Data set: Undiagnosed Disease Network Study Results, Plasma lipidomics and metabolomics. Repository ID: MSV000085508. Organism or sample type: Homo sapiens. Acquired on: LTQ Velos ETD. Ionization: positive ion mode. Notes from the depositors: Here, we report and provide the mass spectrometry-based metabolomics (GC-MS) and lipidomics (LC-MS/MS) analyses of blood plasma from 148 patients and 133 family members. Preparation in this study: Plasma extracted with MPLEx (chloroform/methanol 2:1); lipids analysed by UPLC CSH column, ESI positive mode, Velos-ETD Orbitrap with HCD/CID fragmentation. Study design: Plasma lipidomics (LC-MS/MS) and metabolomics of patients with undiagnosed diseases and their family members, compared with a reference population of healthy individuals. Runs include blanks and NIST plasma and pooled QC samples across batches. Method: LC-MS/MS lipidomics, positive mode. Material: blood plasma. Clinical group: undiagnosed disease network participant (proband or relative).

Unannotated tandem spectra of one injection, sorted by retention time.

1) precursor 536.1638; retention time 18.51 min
strong (>30%): 149.0449 281.0513 299.0618 415.0370
medium (5-30%): 147.0656 221.0844 326.9659 341.0177 344.9767 359.0288

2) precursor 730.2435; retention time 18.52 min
strong (>30%): 184.0732 237.0793 238.0798
medium (5-30%): 185.0768
weak (<5%): 163.0603 311.0974 312.0995

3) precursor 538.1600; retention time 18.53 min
strong (>30%): 149.0448 281.0509 282.0512 283.0482 299.0616 301.0589 417.0343
medium (5-30%): 151.0414 300.0620 346.9742

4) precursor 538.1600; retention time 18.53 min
strong (>30%): 505.0786 521.0197
medium (5-30%): 281.0553 283.0350 504.3439
weak (<5%): 282.0172 298.9340 300.9879

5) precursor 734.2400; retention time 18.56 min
strong (>30%): 184.0730
medium (5-30%): 185.0769 237.0792 238.0793 239.0756
weak (<5%): 186.0777 240.0767

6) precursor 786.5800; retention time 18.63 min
strong (>30%): 184.0733 185.0769 186.0777
medium (5-30%): 187.0812
weak (<5%): 124.9998

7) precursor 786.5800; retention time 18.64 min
strong (>30%): 184.0033 184.9742 185.9765
medium (5-30%): 187.0546 645.4938 743.3879

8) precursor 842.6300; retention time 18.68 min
strong (>30%): 657.5381 784.5165 804.4990 805.5520
medium (5-30%): 783.5470
weak (<5%): 478.3840 655.4029 656.6351 745.3715 782.3219

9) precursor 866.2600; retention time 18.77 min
strong (>30%): 354.9702 356.0303 356.9821 816.9911 831.1574
medium (5-30%): 429.0774 431.0114 503.0894 503.9949 505.0725

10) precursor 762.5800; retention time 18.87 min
strong (>30%): 184.0732 185.0768 186.0776
medium (5-30%): 187.0812
weak (<5%): 124.9996

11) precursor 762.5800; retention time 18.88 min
strong (>30%): 183.9984 184.9913 185.9656
medium (5-30%): 186.9590

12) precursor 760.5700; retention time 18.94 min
strong (>30%): 184.0454
medium (5-30%): 185.0323 186.0114
